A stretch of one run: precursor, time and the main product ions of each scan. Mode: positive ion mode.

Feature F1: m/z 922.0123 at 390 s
large: 922.018, 301.141. small: 302.138, 184.074, 644.006, 337.263, 725.498, 726.577, 274.958, 645.022.

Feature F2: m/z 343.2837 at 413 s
large: 184.074, 264.266. medium: 184.040, 264.221. small: 265.277, 241.064, 265.251, 341.245, 256.266, 97.089, 185.076, 257.243, 274.154, 301.209, 209.017.

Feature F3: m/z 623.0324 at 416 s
large: 540.006, 623.032, 477.991, 558.017. medium: 475.994, 393.970, 455.988, 413.976, 541.007, 415.970, 331.953, 351.959, 287.951. small: 289.945, 125.991, 290.928, 411.981, 478.992, 269.934, 602.031, 416.956, 353.950.

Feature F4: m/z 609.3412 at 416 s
large: 609.336. medium: 184.078. small: 607.327, 200.948, 558.034, 391.181, 191.015, 264.262.

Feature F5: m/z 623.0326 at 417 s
large: 540.006, 623.031, 477.987. medium: 558.014, 393.969, 475.991, 455.986, 413.974, 415.975, 331.952, 351.960, 541.011. small: 291.926, 287.947, 353.956, 289.939, 457.977, 495.999, 290.922, 478.978, 329.946, 352.939.

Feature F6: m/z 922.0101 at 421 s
large: 922.015. medium: 542.476, 666.479, 301.142, 725.551. small: 667.488, 666.397, 790.036, 200.952, 862.905, 264.263, 302.070, 644.001, 456.349.

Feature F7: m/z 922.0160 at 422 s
large: 922.019. medium: 301.142. small: 184.079, 184.064, 725.564, 303.153, 129.048, 565.882, 270.986, 725.497, 516.830, 643.999, 666.474.

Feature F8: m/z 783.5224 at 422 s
large: 184.074. medium: 666.475, 725.543, 146.984, 542.495, 543.496. small: 667.501, 185.069, 208.071, 337.249, 726.540, 206.892, 444.872, 126.023, 337.200, 542.558, 226.913, 262.917, 107.086.

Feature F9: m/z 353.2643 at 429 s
large: 184.073, 264.267. medium: 353.263, 124.996, 331.223, 265.275, 332.220. small: 185.075, 130.996, 264.207, 184.010, 167.020, 186.074, 241.145, 263.192, 332.156, 265.207, 119.056, 232.136, 151.099, 313.200, 124.972.

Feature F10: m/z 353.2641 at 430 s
large: 184.073, 264.268. medium: 353.262, 125.000. small: 265.269, 265.245, 331.209, 131.004, 167.032, 184.007, 256.261, 264.201, 119.047, 104.100, 223.031, 185.068, 250.166, 265.202, 97.093, 129.050, 351.298, 118.999.

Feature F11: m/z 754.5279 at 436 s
large: 184.072, 208.060, 337.253, 462.267. medium: 338.257, 463.275, 216.919, 213.165. small: 209.062, 146.974, 229.165, 171.122, 319.213, 149.139, 209.137, 569.511, 304.255, 338.197, 226.948, 137.092, 218.918, 216.141.

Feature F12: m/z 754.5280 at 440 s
large: 184.074, 337.251, 208.063, 462.266. medium: 338.251, 337.206, 463.268. small: 463.238, 124.999, 213.146, 499.307, 146.981, 208.002, 697.478, 355.245, 313.280, 319.246, 248.082, 339.267, 158.970, 199.153, 126.020.

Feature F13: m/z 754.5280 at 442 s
large: 184.072, 208.065, 337.252. medium: 462.267, 338.246, 126.022, 463.270, 227.140. small: 209.055, 109.102, 146.986, 213.161, 216.916, 206.065, 210.063, 222.079, 319.247, 255.173, 184.028, 376.738, 496.290, 110.107.

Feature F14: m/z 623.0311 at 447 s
large: 540.005, 623.032, 477.985, 558.016. medium: 393.972, 475.991, 455.986, 415.969, 331.951, 413.978, 289.942, 351.957, 541.012. small: 457.985, 395.968, 329.962, 349.961, 291.941, 559.022, 333.944, 373.966, 290.920.

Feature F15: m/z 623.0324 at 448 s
large: 540.004, 623.031, 477.984, 558.019. medium: 393.972, 475.994, 455.988, 413.977, 331.949, 415.965, 541.010, 351.958. small: 291.938, 353.959, 287.936, 475.941, 269.935, 125.991, 457.983, 329.959, 247.930, 289.939.

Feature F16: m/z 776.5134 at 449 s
large: 184.072, 208.066, 413.264, 337.255, 462.263, 395.253, 651.499, 148.004. medium: 502.263, 414.267, 651.458, 126.022, 484.248, 652.495, 396.252, 213.160, 124.998, 319.248, 208.004, 227.139, 254.199, 146.979.

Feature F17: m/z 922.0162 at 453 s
large: 922.008. medium: 301.214. small: 216.924, 301.181, 175.030, 301.136, 789.985, 668.497, 379.388, 727.563, 917.074, 319.223, 146.974, 355.166, 728.597, 142.926, 184.062.

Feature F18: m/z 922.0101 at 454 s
large: 922.014. medium: 301.137, 725.573. small: 798.485, 184.074, 667.477, 799.439, 740.517, 666.470, 424.004, 662.747, 226.941, 420.873, 806.484.

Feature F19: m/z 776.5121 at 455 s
large: 208.062, 184.074, 337.246, 462.267, 413.265, 148.003. medium: 651.490, 395.249, 502.252, 484.245, 414.273, 126.026, 651.422, 485.266, 255.177, 146.985, 652.503, 339.298, 185.060, 462.173, 319.240, 396.268.

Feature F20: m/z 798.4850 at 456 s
large: 184.073, 798.485, 413.266. medium: 542.263, 677.507, 502.262, 395.254, 484.248, 148.000, 216.924, 184.045, 337.257, 414.272, 543.266, 185.075, 668.494. small: 462.274, 520.262, 727.547, 669.511, 147.976, 134.998.

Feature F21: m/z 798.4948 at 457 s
large: 184.072, 413.265, 677.519. medium: 798.500, 395.260, 148.003, 542.255, 668.491, 184.044, 484.257, 502.257, 544.516, 520.275, 543.246, 395.209. small: 200.946, 659.497, 670.496, 728.574, 337.215, 185.078, 377.253.

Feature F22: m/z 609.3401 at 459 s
large: 609.332. medium: 327.223. small: 200.952, 328.226, 607.322, 283.264, 184.070, 283.243, 606.471, 329.227, 306.159.

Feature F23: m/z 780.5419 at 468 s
large: 337.249, 208.063, 462.265, 184.073, 338.255. medium: 463.271, 126.021, 146.978, 209.065, 209.131. small: 413.269, 319.241, 652.498, 213.166, 723.496, 147.996, 208.009, 184.036, 248.100, 210.053, 255.207, 599.494.

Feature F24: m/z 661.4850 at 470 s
large: 661.485. small: 658.605, 184.076, 659.605, 301.139, 381.289, 224.162, 244.827, 253.272, 199.046, 142.031.

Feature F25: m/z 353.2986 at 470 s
large: 184.073. medium: 264.265, 185.077. small: 124.998, 186.085, 265.288, 125.095.

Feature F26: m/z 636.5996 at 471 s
large: 264.268. medium: 265.268, 282.268, 252.263, 283.268, 226.947. small: 310.307, 311.293, 184.078, 200.951, 300.202, 619.632, 354.366, 198.153.

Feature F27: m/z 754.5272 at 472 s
large: 184.074, 208.063. medium: 337.250, 462.269, 338.252, 463.267. small: 146.982, 209.136, 462.202, 750.547, 201.170, 199.147, 213.162, 126.023, 190.905, 694.506, 337.167, 370.301, 319.246, 339.255, 255.188, 218.923.

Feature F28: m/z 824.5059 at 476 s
large: 824.504, 184.072, 542.242. medium: 543.245. small: 124.996, 226.948, 764.569, 543.213, 542.143, 481.212, 544.239, 640.562, 542.492, 146.986, 215.016, 544.183, 348.943, 344.924, 544.271, 208.063, 326.896, 534.180.

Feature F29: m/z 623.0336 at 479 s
large: 540.006, 623.033, 477.988. medium: 558.014, 393.968, 455.987, 413.979, 475.986, 331.952, 415.967, 541.000, 373.966, 269.933, 289.945, 457.986. small: 351.957, 333.950, 539.909, 391.967, 478.988, 475.923, 395.971.

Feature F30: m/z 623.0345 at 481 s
large: 540.007, 623.033, 477.989, 558.018. medium: 475.997, 393.966, 413.975, 455.989, 331.953, 415.969, 541.000, 351.957. small: 457.985, 478.986, 329.954, 289.942, 291.944, 353.959, 269.934, 373.957, 477.001, 226.956.

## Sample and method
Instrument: maXis
Method: positive mode LC-MS/MS, maXis
Run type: blank
Project: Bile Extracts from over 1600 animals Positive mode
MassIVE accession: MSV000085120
